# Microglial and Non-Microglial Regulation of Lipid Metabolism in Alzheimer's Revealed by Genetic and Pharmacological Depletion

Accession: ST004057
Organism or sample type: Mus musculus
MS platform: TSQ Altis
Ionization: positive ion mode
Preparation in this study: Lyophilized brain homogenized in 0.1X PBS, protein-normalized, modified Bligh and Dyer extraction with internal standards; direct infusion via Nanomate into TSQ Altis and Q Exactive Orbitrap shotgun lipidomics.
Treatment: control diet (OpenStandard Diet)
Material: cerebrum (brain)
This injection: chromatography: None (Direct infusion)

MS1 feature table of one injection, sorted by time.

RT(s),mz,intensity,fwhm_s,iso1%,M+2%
38,599.7,2.0e5,6,41,-
38,802.7,1.3e5,7,-,-
38,959.4,8.8e4,4,84,-
38,891.0,8.5e4,4,-,-
38,666.8,8.4e4,5,-,-
39,790.7,5.0e5,4,47,-
39,734.6,3.4e5,4,-,-
39,679.4,2.8e5,4,-,-
39,847.6,2.7e5,3,-,-
39,803.6,2.1e5,4,-,-
39,817.6,1.9e5,5,53,29
39,985.7,1.7e5,6,-,-
39,596.4,1.5e5,4,-,-
39,636.9,1.5e5,5,61,-
39,902.2,1.5e5,6,45,-
39,775.6,1.3e5,5,-,-
39,844.7,1.1e5,4,-,-
39,984.6,1.1e5,4,-,-
39,845.6,1.1e5,4,85,-
39,597.4,1.0e5,7,-,-
39,677.7,6.3e4,6,-,-
39,786.7,6.3e4,5,-,-
39,551.4,6.2e4,11,-,-
40,706.5,2.2e5,4,55,-
40,971.7,1.7e5,4,-,-
40,969.7,1.1e5,5,-,-
40,760.5,1.0e5,5,-,-
40,761.5,9.6e4,7,-,-
40,733.6,6.9e4,6,-,-
41,832.7,3.6e5,7,61,-
41,664.6,2.6e5,5,-,-
41,763.6,2.4e5,4,-,-
41,582.4,2.0e5,4,-,-
41,831.9,2.0e5,7,-,-
41,583.4,2.0e5,5,14,-
41,888.8,1.7e5,7,-,-
41,762.5,1.4e5,5,-,-
41,525.2,1.2e5,4,29,-
41,581.2,1.1e5,10,-,-
41,581.6,1.1e5,5,-,-
